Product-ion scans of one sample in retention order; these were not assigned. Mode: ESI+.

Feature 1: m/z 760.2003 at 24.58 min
- 73.0473; 50
- 91.0578; 50
- 149.0453; 10
- 167.0559; 14
- 223.0635; 53
- 225.0424; 39
- 227.0215; 5
- 239.0939; 3
- 269.1836; 4
- 281.0503; 20
- 285.0093; 78
- 297.0820; 3
- 299.0616; 100
- 303.0213; 5
- 341.0176; 11
- 355.0701; 92
- 359.0277; 47
- 415.0368; 3
- 429.0864; 6
- 523.0696; 4
- 629.6229; 3

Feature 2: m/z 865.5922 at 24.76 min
- 231.0629; 16
- 243.0626; 43
- 257.0796; 10
- 273.0737; 8
- 274.0821; 8
- 325.1411; 29
- 341.1362; 24
- 393.2020; 9
- 419.2151; 9
- 423.2131; 14
- 425.1901; 31
- 441.2267; 16
- 493.2557; 100
- 501.2989; 10
- 507.2693; 9
- 529.2931; 15
- 535.3060; 8
- 561.3188; 76
- 575.3305; 13
- 833.5641; 14
- 847.5760; 9
- 865.5999; 47

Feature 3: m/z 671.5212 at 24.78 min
- 52.9072; 3
- 57.0731; 4
- 92.0373; 16
- 218.8173; 5
- 319.2245; 11
- 671.5219; 100

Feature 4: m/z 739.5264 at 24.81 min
- 92.0379; 6
- 100.9973; 4
- 213.7765; 4
- 297.6750; 4
- 321.1489; 4
- 341.2067; 6
- 419.2922; 7
- 421.3082; 46
- 437.3018; 15
- 721.5206; 6
- 739.5276; 100

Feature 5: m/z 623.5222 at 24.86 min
- 55.0550; 5
- 67.0550; 7
- 69.0704; 5
- 71.0137; 4
- 71.9956; 4
- 81.0704; 12
- 83.0859; 7
- 95.0859; 11
- 121.1012; 5
- 135.1173; 6
- 262.7377; 5
- 421.1547; 5
- 610.1235; 5
- 623.5230; 100

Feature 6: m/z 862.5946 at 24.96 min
- 61.0419; 4
- 65.8872; 4
- 85.9320; 5
- 92.0293; 7
- 110.1318; 4
- 119.1090; 4
- 121.1310; 4
- 123.0746; 4
- 244.0941; 9
- 288.0838; 6
- 303.1090; 10
- 312.1564; 6
- 513.2490; 5
- 812.4614; 6
- 830.5588; 11
- 862.5956; 100

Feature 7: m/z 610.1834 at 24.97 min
- 73.0474; 71
- 91.0578; 72
- 149.0449; 25
- 167.0554; 28
- 221.0843; 30
- 225.0427; 7
- 239.0948; 53
- 268.9781; 6
- 281.0506; 11
- 285.0095; 97
- 299.0616; 55
- 303.0205; 4
- 344.9764; 14
- 355.0698; 100
- 373.0810; 3
- 400.9842; 11
- 415.0361; 6
- 418.9951; 19

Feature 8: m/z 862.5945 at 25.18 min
- 232.0586; 20
- 233.0656; 12
- 246.0745; 9
- 258.0732; 7
- 271.0809; 10
- 338.1324; 7
- 352.1520; 23
- 420.2136; 28
- 438.2281; 15
- 450.2241; 7
- 464.2435; 11
- 488.2782; 11
- 490.2556; 100
- 506.2871; 7
- 532.2999; 9
- 558.3188; 92
- 572.3306; 7
- 600.3627; 8
- 626.3835; 55
- 653.5027; 7
- 844.5754; 18
- 862.5995; 48

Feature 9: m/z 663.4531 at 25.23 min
- 57.0707; 3
- 383.1418; 8
- 439.2032; 45
- 495.2661; 100
- 551.3281; 13

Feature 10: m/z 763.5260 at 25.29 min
- 115.9892; 3
- 257.0785; 11
- 272.1017; 13
- 477.7897; 4
- 532.6086; 4
- 650.0399; 4
- 763.5270; 100

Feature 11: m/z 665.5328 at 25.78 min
- 57.0709; 2
- 71.0863; 2
- 95.8626; 2
- 325.2152; 6
- 341.3061; 11
- 381.2414; 7
- 456.9962; 3
- 533.4891; 3
- 605.5104; 21
- 665.5308; 100

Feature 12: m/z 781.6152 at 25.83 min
- 116.9792; 1
- 119.9231; 1
- 170.9731; 1
- 285.0950; 10
- 381.0929; 1
- 499.5671; 1
- 512.7215; 1
- 651.5538; 11
- 703.3434; 2
- 781.6166; 100

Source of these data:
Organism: Caenorhabditis elegans
Instrument: Q Exactive HF
This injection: genotype: wild type (N2); method: MS2 acquisition: top5; material: worm body (endo-metabolome)
Data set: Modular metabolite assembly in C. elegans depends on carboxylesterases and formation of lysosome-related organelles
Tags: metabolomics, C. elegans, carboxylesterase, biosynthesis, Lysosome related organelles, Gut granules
